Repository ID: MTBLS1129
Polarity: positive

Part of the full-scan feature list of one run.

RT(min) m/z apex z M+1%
7.94 565.362 1.6e4 1 28
7.94 143.959 8.4e3 - -
7.94 184.986 1.6e4 - -
7.94 868.545 9.3e3 - -
7.94 406.264 4.8e3 - -
7.94 653.323 3.3e3 1 30
7.95 361.233 1.2e4 1 21
7.95 217.104 7.0e3 - -
7.95 428.335 6.5e3 - -
7.95 229.142 5.9e3 - -
7.95 439.338 5.6e3 1 30
7.95 166.106 4.0e3 - -
7.95 417.356 3.0e3 - -
7.96 395.314 6.3e3 1 24
7.96 882.491 4.7e3 1 67
7.97 217.107 6.2e3 - -
7.97 893.558 5.5e3 - -
7.98 713.495 2.9e3 - -
7.98 538.330 1.7e4 1 21
7.98 472.363 5.8e3 - -
7.98 229.139 5.7e3 - -
7.98 494.588 2.8e3 - -
7.99 186.981 6.2e3 - -
7.99 166.103 3.8e3 - -
7.99 322.347 3.2e3 1 25
7.99 713.502 3.0e3 - -
8.01 125.986 2.2e4 - -
8.01 284.297 1.4e4 - -
8.01 310.312 6.4e3 - -
8.01 393.212 5.5e3 - -
8.01 132.056 3.2e3 - -
8.01 184.073 1.4e4 - -
8.01 744.580 8.0e3 - -
8.01 731.530 5.1e3 - -
8.02 542.358 1.7e4 1 24
8.02 445.231 5.6e3 1 24
8.02 371.225 4.7e3 - -
8.02 792.580 4.0e3 - -
8.02 564.340 3.5e3 - -
8.02 513.217 3.3e3 - -
8.02 496.376 2.0e4 1 22
8.02 730.539 1.9e4 - -
8.02 518.356 1.2e4 1 22
8.02 733.554 6.7e3 - -
8.02 700.520 3.1e3 - -
8.03 744.591 8.7e3 1 47
8.03 734.567 1.5e4 - -
8.03 770.610 4.5e3 - -
8.03 400.304 3.9e3 - -
8.03 818.603 3.1e3 - -
8.04 166.107 4.3e3 - -
8.04 422.301 3.9e3 - -
8.04 229.142 6.4e3 - -
8.04 220.026 3.0e3 - -
8.05 279.092 1.9e4 - -
8.06 560.408 5.7e3 1 41
8.06 522.388 3.0e3 - -
8.08 564.437 4.1e3 - -
8.09 750.539 5.0e3 - -
8.10 395.219 1.2e4 - -
8.10 199.188 6.3e3 - -
8.10 229.139 5.9e3 - -
8.10 702.553 1.8e4 - -
8.10 397.215 4.1e3 1 28
8.11 540.534 1.4e4 1 29
8.11 731.530 3.5e3 - -
8.11 686.542 5.1e3 1 34
8.11 166.102 3.9e3 - -
8.12 711.503 3.6e3 2 78
8.12 735.587 3.7e3 - -
8.13 642.512 6.7e3 1 31
8.13 689.494 3.9e3 2 74
8.14 647.469 3.7e3 1 62
8.14 546.394 3.7e3 1 35
8.14 689.487 3.6e3 2 80
8.14 339.288 3.4e3 1 23
8.14 771.500 3.0e3 - -
8.15 625.392 1.7e4 1 29
8.15 794.597 1.7e4 1 34
8.15 380.208 1.5e4 1 21
8.15 783.074 1.2e4 - -
8.15 876.565 1.1e4 1 46
8.15 725.830 1.1e4 - -
8.15 413.266 1.1e4 1 22
8.15 741.534 1.0e4 1 71
8.15 339.183 8.7e3 1 20
8.15 816.585 8.4e3 1 34
8.15 740.553 7.0e3 - -
8.15 824.552 6.4e3 - -
8.15 301.076 6.2e3 1 18
8.15 437.198 5.9e3 1 21
8.15 793.547 5.8e3 - -
8.15 808.873 4.4e3 - -
8.15 791.553 4.4e3 - -
8.15 822.530 3.9e3 1 32
8.15 220.026 3.7e3 - -
8.15 834.594 1.6e4 1 33
8.15 265.253 1.2e4 1 20
8.15 854.564 1.0e4 1 44
8.15 792.584 9.8e3 - -
8.15 748.524 7.6e3 - -
8.15 667.483 7.2e3 2 45
8.15 598.488 6.5e3 1 56
8.15 603.447 6.1e3 1 40
8.15 729.583 6.1e3 - -
8.15 749.517 5.7e3 - -
8.15 796.519 5.6e3 1 43
8.15 848.541 5.2e3 1 32
8.15 750.530 5.2e3 1 45
8.15 836.608 5.1e3 1 39
8.15 495.246 5.1e3 1 25
8.15 764.547 5.0e3 1 27
8.15 818.598 4.2e3 1 27
8.15 814.569 3.4e3 - -
8.15 327.224 3.1e3 - -
8.15 820.519 3.0e3 1 37
8.16 465.355 2.9e3 1 36
8.17 713.445 4.4e3 - -
8.17 421.328 3.7e3 1 29
8.17 415.220 4.1e3 - -
8.17 560.417 3.5e3 - -
8.17 747.026 3.0e3 - -
8.18 554.464 7.4e3 1 28
8.18 645.467 7.3e3 2 68
8.18 725.013 4.9e3 - -
8.18 559.420 4.3e3 - -
8.18 647.946 3.7e3 2 88
8.18 726.989 3.0e3 1 36
8.19 647.940 3.3e3 2 98
8.19 510.435 5.3e3 1 25
8.20 623.451 9.8e3 2 67
8.20 703.002 7.0e3 - -
8.20 515.388 5.3e3 - -
8.20 625.931 5.1e3 1 25
8.20 704.979 4.6e3 1 38
8.21 466.407 2.9e3 - -
8.21 471.364 6.1e3 - -
8.22 310.310 2.0e4 1 20
8.22 601.439 1.2e4 2 62
8.22 383.204 7.4e3 - -
8.22 744.593 6.8e3 - -
8.22 682.964 6.7e3 2 84
8.22 770.611 3.5e3 - -
8.22 680.486 1.3e4 2 79
8.22 354.286 6.6e3 - -
8.22 357.137 6.5e3 - -
8.23 603.921 6.0e3 2 77
8.23 658.473 1.8e4 2 68
8.23 217.107 5.8e3 - -
8.23 651.566 4.4e3 1 39
8.24 579.426 1.3e4 2 61
8.24 660.950 9.2e3 2 71
8.24 581.905 7.9e3 1 22
8.24 496.376 3.7e3 - -
8.24 489.361 7.1e3 - -
8.25 636.460 2.2e4 2 68
8.25 557.413 1.3e4 2 59
8.25 638.938 1.2e4 2 70
8.25 559.892 7.8e3 2 77
8.25 236.073 4.9e3 - -
8.25 641.415 3.3e3 2 70
8.26 719.628 9.4e3 1 47
8.26 428.335 5.7e3 - -
8.26 472.365 5.1e3 - -
8.28 616.924 1.4e4 2 63
8.28 535.400 1.3e4 2 52
8.28 537.878 7.5e3 1 19
8.28 217.104 6.9e3 - -
8.28 619.405 3.6e3 2 65
8.28 617.925 3.5e3 - -
8.29 409.334 3.8e3 1 26
8.29 594.912 1.6e4 2 64
8.29 229.142 7.5e3 - -
8.29 431.313 5.7e3 - -
8.29 597.391 3.9e3 2 60
8.30 336.324 1.1e4 1 23
8.30 515.867 7.0e3 1 20
8.30 516.380 5.7e3 - -
8.30 735.571 3.9e3 - -
8.30 513.388 1.1e4 2 55
8.31 229.139 7.6e3 - -
8.31 494.566 6.6e3 1 36
8.31 561.911 3.0e3 2 98
8.31 572.899 1.8e4 2 56
8.31 575.377 4.4e3 2 61
8.32 491.374 7.8e3 2 55
8.32 493.853 5.5e3 1 17
8.33 553.365 4.4e3 2 62
8.33 539.894 3.7e3 2 64
8.33 550.887 1.7e4 2 58
8.33 472.356 5.5e3 - -
8.33 220.023 3.7e3 - -
8.34 469.360 5.1e3 2 52
8.34 471.837 3.9e3 - -
8.35 528.873 1.5e4 2 59
8.35 527.394 4.1e3 2 34
8.35 531.351 3.9e3 2 55
8.35 517.881 4.6e3 1 19
8.35 752.516 3.9e3 - -
8.37 504.381 1.9e4 2 54
